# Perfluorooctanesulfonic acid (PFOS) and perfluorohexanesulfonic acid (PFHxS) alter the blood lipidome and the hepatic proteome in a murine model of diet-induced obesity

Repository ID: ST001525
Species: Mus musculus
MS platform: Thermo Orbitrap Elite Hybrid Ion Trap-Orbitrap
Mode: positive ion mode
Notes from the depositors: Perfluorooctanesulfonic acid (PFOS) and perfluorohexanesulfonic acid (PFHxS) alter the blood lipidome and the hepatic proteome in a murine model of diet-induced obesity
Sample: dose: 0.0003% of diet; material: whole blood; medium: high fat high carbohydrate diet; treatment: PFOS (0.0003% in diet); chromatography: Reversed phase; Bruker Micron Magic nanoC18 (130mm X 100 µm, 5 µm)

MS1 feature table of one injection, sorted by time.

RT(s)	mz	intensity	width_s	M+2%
2300	1261.325	1.8e3	68	-
2300	716.454	1.5e3	53	-
2300	1259.325	1.3e3	74	-
2300	680.394	1.3e3	28	-
2303	473.076	5.7e3	169	-
2303	712.285	4.1e3	6	-
2303	636.398	3.7e3	56	-
2303	385.274	3.3e3	15	-
2303	852.247	2.1e3	130	-
2303	768.978	2.0e3	52	-
2303	633.367	1.6e3	25	-
2303	710.951	1.4e3	51	-
2303	743.957	1.3e3	26	-
2303	754.977	1.3e3	30	-
2303	592.874	1.2e3	48	-
2303	702.408	1.2e3	46	-
2303	721.420	1.1e3	25	-
2303	738.969	1.1e3	27	-
2303	669.173	1.1e3	29	-
2303	765.968	9.7e2	18	-
2305	702.437	5.1e3	57	-
2305	724.451	5.0e3	46	-
2305	680.424	4.7e3	53	-
2305	658.411	4.2e3	62	-
2305	746.464	3.8e3	46	-
2305	577.124	3.2e3	76	-
2305	699.407	1.7e3	56	-
2305	790.490	1.6e3	50	-
2305	570.359	1.5e3	38	-
2305	732.965	1.4e3	50	-
2305	672.427	1.3e3	45	-
2305	688.938	1.3e3	65	-
2305	1001.572	1.2e3	40	-
2305	713.429	1.1e3	13	-
2309	491.084	2.0e3	24	-
2309	557.172	1.5e3	157	-
2309	405.961	1.4e3	130	-
2309	449.096	1.3e3	58	-
2309	1045.598	1.2e3	38	-
2309	677.916	9.7e2	40	-
2312	417.039	5.4e3	29	-
2312	374.103	2.7e3	36	-
2312	614.385	2.5e3	53	-
2312	448.099	1.9e3	161	-
2312	641.085	1.1e3	26	-
2312	786.503	1.1e3	13	-
2312	724.419	1.0e3	10	-
2312	355.399	1.0e3	29	-
2312	999.288	9.7e2	34	-
2313	564.089	4.7e3	118	-
2313	361.273	2.0e3	29	-
2313	806.566	1.9e3	174	-
2313	655.380	1.5e3	53	-
2313	738.466	1.3e3	39	-
2313	719.405	1.1e3	23	-
2315	556.172	4.0e3	70	-
2315	524.273	1.6e3	33	-
2321	637.304	7.6e3	43	-
2321	355.462	1.5e3	32	-
2321	468.308	1.2e3	38	-
2321	354.608	1.1e3	15	-
2322	659.286	1.6e3	32	-
2324	401.342	3.0e3	178	-
2324	496.200	2.4e3	26	-
2324	355.546	1.6e3	15	-
2324	354.672	1.3e3	24	-
2324	354.592	1.2e3	53	-
2324	354.598	1.2e3	52	-
2324	582.245	1.0e3	29	-
2328	550.329	1.1e3	37	-
2328	355.552	9.8e2	14	-
2329	354.707	1.1e3	17	-
2329	457.045	1.1e3	27	-
2332	355.351	1.2e3	8	-
2332	354.612	1.1e3	12	-
2332	475.073	1.0e3	15	-
2334	354.739	1.3e3	12	-
2334	355.395	1.2e3	36	-
2336	354.565	1.2e3	25	-
2337	354.805	2.0e3	39	-
2339	354.652	1.7e3	22	-
2341	355.466	1.9e3	37	-
2341	354.710	1.8e3	6	-
2341	354.636	1.6e3	20	-
2341	399.039	1.5e3	9	-
2341	355.596	1.3e3	45	-
2341	354.679	1.3e3	33	-
2343	355.415	1.4e3	16	-
2343	355.539	1.3e3	25	-
2343	354.602	1.3e3	32	-
2343	355.403	1.2e3	17	-
2343	355.634	1.1e3	28	-
2344	355.482	1.8e3	28	-
2344	355.523	1.7e3	49	-
2344	355.418	1.6e3	55	-
2344	354.756	1.4e3	20	-
2344	355.471	1.4e3	69	-
2344	355.556	1.4e3	11	-
2344	355.366	1.1e3	33	-
2344	619.402	1.1e3	52	-
